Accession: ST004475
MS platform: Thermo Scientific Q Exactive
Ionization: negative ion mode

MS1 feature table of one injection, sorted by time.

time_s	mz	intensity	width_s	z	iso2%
524	314.946	3.7e4	50	-	-
525	203.056	7.4e4	47	-	-
525	83.001	4.1e4	12	-	-
527	141.071	3.1e5	3	-	-
527	299.006	9.7e4	50	-	-
528	229.012	4.1e4	11	-	-
528	337.001	3.5e4	17	-	-
529	161.936	5.5e4	17	-	-
529	144.916	6.9e4	19	-	-
531	142.925	4.0e4	16	-	-
531	140.963	3.1e5	9	-	-
531	159.939	2.1e5	17	-	-
531	114.934	8.4e4	18	-	-
531	97.931	3.8e4	20	-	-
532	613.140	7.1e4	6	1	-
532	182.922	3.1e4	12	-	-
533	323.029	9.6e4	10	-	-
533	100.926	7.8e4	21	-	-
533	118.927	4.1e4	20	-	-
534	187.905	5.5e4	19	-	-
534	256.996	4.0e4	57	-	-
534	83.049	4.6e4	33	-	-
535	111.009	7.2e4	9	-	-
537	174.992	2.9e5	58	-	-
537	140.963	1.5e5	9	-	-
537	587.030	9.3e4	7	1	-
537	140.963	2.8e5	7	-	-
539	132.982	5.1e4	42	-	-
539	165.019	2.3e5	11	-	-
542	205.072	1.3e5	12	-	-
542	122.033	1.6e5	18	-	-
544	161.046	2.7e5	12	1	-
544	173.045	1.2e5	182	-	-
545	156.997	4.5e4	20	-	-
546	129.020	2.4e5	24	-	-
546	131.035	2.4e5	11	-	-
546	98.972	2.0e5	13	-	-
546	96.976	1.8e5	21	-	-
546	191.056	9.2e4	24	-	-
546	189.040	7.3e4	27	-	-
546	198.954	6.4e4	32	-	-
546	304.061	6.0e4	6	-	-
546	217.108	3.2e4	4	-	-
546	179.038	1.9e5	21	-	-
546	123.027	6.0e4	21	-	-
546	297.107	5.0e4	7	-	-
546	280.957	4.6e4	32	-	-
549	410.564	4.3e4	5	-	-
550	140.963	2.0e5	9	-	-
550	177.040	6.7e4	23	-	-
551	175.025	1.1e5	16	-	-
551	83.001	4.2e4	9	-	-
551	76.970	4.2e4	117	-	-
551	448.004	9.1e4	11	-	-
553	188.957	3.8e4	8	-	-
553	237.871	3.5e4	11	-	-
553	259.022	1.1e5	8	-	-
553	160.893	4.3e4	14	-	-
553	159.894	4.2e4	13	-	-
553	238.870	3.8e4	12	-	-
553	235.046	3.3e4	8	-	-
554	169.985	5.3e4	8	-	-
554	156.895	3.6e4	14	-	-
554	234.872	3.2e4	13	-	-
554	179.038	2.0e5	6	-	-
554	162.893	7.1e4	14	-	-
554	154.947	5.2e4	142	-	-
554	95.980	3.9e4	62	-	-
555	240.871	5.4e4	12	-	-
555	168.043	3.7e4	13	-	-
557	148.906	7.4e4	28	-	-
557	164.021	4.8e4	12	-	-
557	527.961	3.1e4	4	-	-
558	505.979	1.8e5	6	1	-
558	252.988	5.5e4	6	-	-
559	371.538	7.7e4	7	-	-
560	260.976	7.3e4	5	-	-
560	142.925	4.3e4	8	-	-
560	282.958	4.0e4	4	-	-
561	159.939	2.5e5	8	-	-
561	97.000	1.2e5	3	-	-
561	161.936	6.6e4	7	-	-
561	206.968	3.1e4	7	-	-
561	294.993	3.2e5	3	-	-
561	140.963	1.9e5	5	-	-
561	136.892	1.6e5	8	-	-
561	195.906	1.2e5	5	-	-
561	161.914	1.1e5	5	-	-
561	338.067	1.1e5	5	-	-
561	173.009	1.0e5	7	-	-
561	205.035	9.9e4	5	-	-
561	236.953	9.8e4	6	-	-
561	293.997	8.1e4	2	-	-
561	298.932	5.9e4	4	-	-
561	192.911	4.7e4	5	-	-
561	83.001	4.2e4	6	-	-
562	117.929	3.3e5	10	1	-
562	114.934	1.5e5	8	-	-
562	216.854	1.4e5	4	-	-
562	115.921	1.4e5	8	-	-
562	217.016	8.4e4	4	-	-
562	118.927	8.4e4	9	-	-
562	337.041	8.3e4	3	-	-
562	156.999	8.0e4	70	-	-
562	336.888	7.4e4	5	-	-
562	152.986	6.2e4	8	-	-
562	174.934	5.6e4	12	-	-
562	156.945	5.5e4	11	-	-
562	135.895	5.4e4	7	-	-
562	217.854	3.4e4	2	-	-
562	322.045	3.4e4	8	-	-
562	132.924	3.1e4	6	-	-
562	274.872	1.0e5	3	-	-
562	171.911	7.8e4	7	-	-
562	210.992	5.7e4	8	-	-
562	161.009	5.3e4	9	-	-
562	434.864	5.2e4	8	-	-
562	496.109	3.1e4	8	-	-
563	196.976	3.5e5	8	1	-
563	410.563	1.2e5	4	2	-
563	174.988	8.9e4	14	-	-
563	269.910	7.4e4	3	-	-
563	532.841	5.4e4	4	-	-
563	226.830	4.9e4	5	3	-
563	312.172	3.9e4	9	-	-
563	287.921	3.9e4	4	-	-
563	163.025	3.6e4	10	-	-
563	264.906	3.5e4	3	-	-
564	296.820	3.6e5	4	1	-
564	196.886	1.4e5	3	-	-
564	187.996	1.2e5	11	-	-
564	264.942	1.0e5	3	-	-
564	282.953	9.5e4	5	-	-
564	289.033	6.0e4	8	-	-
564	116.983	5.3e4	16	-	-
564	289.512	4.5e4	7	-	-
564	294.826	3.7e4	3	-	-
564	282.916	3.4e4	2	-	-
564	78.936	3.2e5	3	-	-
564	198.893	2.4e5	11	-	-
564	141.070	1.8e5	6	-	-
564	195.033	9.3e4	4	-	-
564	196.806	7.9e4	3	-	-
564	194.859	7.1e4	3	-	-
564	196.982	6.4e4	4	-	-
564	177.011	4.7e4	4	-	-
565	458.853	4.3e4	35	-	-
565	89.991	3.2e4	9	-	-
565	176.926	1.5e5	6	-	-
565	179.884	1.2e5	9	-	-
565	523.999	6.4e4	8	-	-
565	264.952	6.2e4	6	-	-
565	380.940	5.5e4	9	-	-
565	219.012	5.3e4	9	-	-
565	180.900	4.9e4	9	-	-
566	159.965	2.8e5	6	-	-
566	186.965	7.5e4	15	-	-
566	79.963	5.3e4	14	-	-
566	176.890	4.4e4	10	-	-
566	362.051	4.2e4	9	-	-
566	122.966	3.5e4	17	-	-
566	158.916	3.4e4	3	-	-
567	282.963	1.6e5	11	-	-
567	294.872	7.3e4	11	-	-
567	432.856	3.1e4	20	-	-
567	118.999	3.1e4	9	-	-
567	218.933	3.1e4	4	-	-
567	194.860	1.6e5	4	-	-
567	496.863	9.8e4	12	-	-
567	236.903	8.6e4	44	-	-
567	176.861	8.2e4	4	-	-
567	198.983	5.8e4	13	-	-
567	290.948	4.5e4	8	-	-
567	295.986	4.3e4	21	-	-
567	500.972	4.0e4	7	-	-
567	706.812	3.3e4	9	-	-
567	292.764	3.2e4	5	-	-
568	196.951	2.7e5	15	-	-
568	294.928	1.1e5	14	-	-
568	608.836	7.5e4	19	-	-
568	139.980	5.3e4	16	-	-
568	265.043	4.8e4	9	-	-
568	305.069	3.6e4	11	-	-
568	193.026	3.2e4	5	-	-
568	129.056	3.3e5	2	-	-
568	397.890	3.6e4	5	-	-
568	209.030	3.4e4	17	-	-
569	198.918	3.5e5	21	-	-
569	488.877	2.5e5	13	-	-
569	138.980	6.9e4	13	-	-
569	175.946	5.7e4	18	-	-
569	97.974	2.1e5	16	-	-
569	296.982	1.7e5	21	-	-
569	334.880	1.5e5	26	-	-
569	510.859	1.4e5	20	-	-
569	512.822	1.2e5	14	-	-
569	254.959	1.1e5	36	-	-
569	586.854	1.0e5	11	-	-
569	610.800	8.2e4	12	-	-
569	414.846	7.7e4	11	-	-
569	232.902	5.9e4	14	-	-
569	278.950	5.1e4	9	-	-
569	742.883	4.5e4	4	-	-
569	330.879	4.3e4	2	-	-
569	684.831	4.1e4	7	-	-
569	495.866	3.3e4	8	-	-
570	202.932	8.7e4	18	-	-
570	425.081	7.1e4	12	-	-
570	97.959	4.3e4	18	-	-
570	280.910	3.9e4	44	-	-
570	428.856	3.1e4	6	-	-
571	140.977	1.7e5	24	-	-
571	644.907	5.8e4	13	-	-
571	300.909	4.4e4	9	-	-
572	159.965	3.2e5	8	-	-
572	289.115	5.1e4	8	-	-
573	220.943	3.9e4	13	-	-
573	132.946	3.6e4	19	-	-
574	398.886	1.3e5	14	-	-
574	297.153	9.0e4	75	-	-
574	96.931	5.1e4	12	-	-
574	196.984	4.0e4	12	-	-
574	98.956	1.9e5	21	-	-
574	96.979	1.1e5	3	-	-
574	423.161	4.0e4	14	-	-
575	184.001	5.6e4	12	-	-
575	140.963	1.3e5	8	-	-
575	409.146	4.4e4	14	-	-
575	179.976	3.8e4	20	-	-
576	83.001	3.9e4	14	-	-
576	180.924	3.7e4	7	-	-
577	744.083	6.8e4	6	-	-
577	98.964	3.6e4	18	-	-
577	630.818	3.2e4	15	-	-
578	372.040	8.9e4	7	2	-
578	156.999	8.1e4	3	-	-
578	604.070	3.2e4	5	-	-
579	175.025	1.2e5	7	-	-
579	194.928	6.9e4	12	-	-
580	323.028	5.4e4	5	-	-
580	532.841	4.3e4	32	-	-
580	105.955	3.8e4	7	-	-
581	113.025	1.7e5	9	-	-
581	289.512	1.1e5	5	2	-
581	300.001	3.9e4	5	-	-
581	196.885	3.2e4	13	-	-
581	115.004	7.2e4	79	-	-
581	601.009	4.8e4	5	-	-
582	78.937	3.1e5	6	-	-
582	259.022	2.6e5	7	1	-
582	265.042	1.5e5	7	-	-
582	165.041	4.2e4	11	-	-
582	140.963	1.7e5	7	-	-
582	262.032	6.3e4	8	-	-
583	356.999	4.1e4	7	-	-
585	312.464	6.7e4	7	-	-
585	301.475	4.8e4	4	-	-
585	236.948	3.8e4	11	-	-
585	507.993	1.4e5	10	-	-
585	140.962	8.7e4	4	-	-
586	156.999	7.8e4	11	-	-
587	78.937	2.6e5	8	-	-
587	140.964	1.7e5	6	-	-
587	625.947	8.4e4	10	-	-
587	293.486	8.0e4	11	-	-
587	701.942	4.4e4	8	-	-
587	105.955	4.3e4	11	-	-
587	723.924	3.5e4	12	-	-
587	505.626	3.4e4	7	-	-
587	320.453	3.1e4	4	-	-
587	603.965	2.4e5	10	1	-
587	78.982	2.4e5	8	-	-
587	252.491	2.3e5	11	-	-
587	527.970	1.9e5	10	-	-
587	263.475	1.4e5	10	-	-
587	506.355	3.6e4	9	-	-
588	587.979	5.0e4	10	-	-
588	180.034	3.6e4	41	-	-
588	135.051	3.5e4	28	-	-
589	78.981	1.7e5	8	-	-
589	370.979	5.9e4	8	-	-
591	273.002	3.1e5	8	-	-
591	105.955	4.4e4	19	-	-
591	83.001	3.1e4	4	-	-
592	402.011	9.1e4	8	-	-
593	78.936	1.5e5	10	-	-
593	140.963	1.4e5	2	-	-
593	164.021	5.8e4	33	-	-
594	326.188	3.4e4	26	-	-
596	83.001	4.2e4	31	-	-
597	156.999	7.0e4	3	-	-
599	138.971	4.8e4	68	-	-
599	165.041	3.5e4	334	-	-
600	217.016	3.2e4	40	-	-
600	337.041	3.0e4	22	-	-
601	156.999	8.3e4	11	-	-
601	293.997	3.5e4	22	-	-
602	294.993	1.1e5	25	-	-
602	254.913	2.5e5	50	-	-
602	95.976	3.5e4	52	-	-
603	97.001	2.9e5	5	-	-
603	475.989	5.6e4	18	-	-
605	111.009	3.1e5	58	-	-
605	140.963	1.9e5	7	-	-
605	281.039	3.5e4	20	-	-
605	161.082	3.3e4	197	-	-
606	143.035	3.7e4	188	-	-
607	442.017	7.5e4	14	-	-
607	378.013	9.8e4	21	-	-
607	205.035	3.2e4	53	-	-
608	362.039	4.7e4	26	-	-
608	497.971	3.3e4	25	-	-
608	141.070	1.7e5	22	-	-
608	259.022	4.6e4	8	-	-
610	141.071	1.9e5	4	-	-
610	191.104	3.5e4	42	-	-
611	242.200	4.4e4	11	-	-
611	483.965	4.2e4	9	-	-
611	168.113	3.2e4	11	-	-
611	169.046	1.3e5	27	-	-
613	140.963	1.9e5	10	-	-
613	122.985	1.4e5	26	-	-
613	240.977	4.8e4	8	-	-
613	190.935	3.6e4	38	-	-
613	167.973	3.2e4	20	-	-
613	97.000	2.8e5	6	-	-
613	158.939	2.1e5	40	-	-
613	402.995	1.3e5	12	-	-
613	324.083	5.5e4	26	-	-
613	399.995	5.1e4	29	-	-
614	179.038	2.2e5	75	-	-
614	78.982	9.2e4	13	-	-
614	195.906	5.0e4	30	-	-
614	236.953	3.7e4	33	-	-
614	194.906	3.5e5	31	-	-
614	105.955	3.9e4	5	-	-
614	242.201	3.6e4	16	-	-
615	159.965	3.1e5	56	-	-
615	96.939	2.7e5	3	-	-
615	140.964	1.8e5	5	-	-
616	98.974	1.7e5	20	-	-
616	241.959	4.0e4	10	-	-
616	83.001	4.2e4	12	-	-
617	156.999	8.3e4	21	-	-
620	141.070	1.5e5	7	-	-
620	78.981	6.8e4	7	-	-
620	132.086	6.7e4	35	-	-
622	96.960	3.0e5	4	-	-
622	173.104	2.7e5	30	-	-
623	105.955	4.0e4	10	-	-
624	97.000	2.1e5	2	-	-
624	141.071	1.9e5	13	-	-
625	217.108	3.2e4	43	-	-
626	96.939	2.0e5	10	-	-
626	78.937	7.5e4	13	-	-
626	652.171	5.2e4	6	-	-
627	136.863	3.6e4	6	-	-
627	140.963	1.9e5	6	-	-
629	83.001	4.3e4	17	-	-
632	96.939	1.4e5	7	-	-
632	105.955	3.9e4	4	-	-
632	83.049	3.8e4	3	-	-
632	140.964	1.8e5	2	-	-
633	667.064	2.8e5	10	1	-
633	333.029	2.4e5	9	-	-
633	305.571	1.2e5	10	-	-
633	156.999	8.1e4	4	-	-
634	97.000	1.6e5	3	-	-
634	78.981	5.9e4	16	-	-
634	333.531	4.4e4	10	-	-
634	306.067	4.0e4	10	-	-
635	669.059	1.3e5	10	1	-
635	633.127	5.7e4	12	-	-
635	134.866	5.6e4	38	-	-
636	334.026	1.0e5	10	-	-
636	78.937	5.2e4	6	-	-
636	78.982	4.7e4	3	-	-
636	105.955	4.2e4	8	-	-
636	83.001	4.2e4	6	-	-
637	132.868	1.4e5	178	-	-
637	134.865	7.6e4	176	-	-
638	156.999	7.7e4	2	-	-
638	306.040	4.1e4	15	-	-
639	141.071	1.9e5	23	-	-
640	74.024	1.8e5	21	-	-
640	129.077	6.4e4	2	-	-
640	184.098	6.0e4	21	-	-
641	97.000	1.1e5	17	-	-
641	481.977	6.0e4	16	-	-
643	140.963	1.9e5	14	-	-
643	423.030	7.9e4	18	-	-
645	78.937	4.1e4	13	-	-
647	104.021	5.8e4	178	-	-
647	83.050	3.1e4	7	-	-
650	156.999	6.9e4	8	-	-
651	98.974	7.5e4	32	-	-
652	83.001	3.8e4	13	-	-
653	140.963	1.9e5	4	-	-
657	140.963	1.8e5	3	-	-
658	140.964	1.8e5	3	-	-
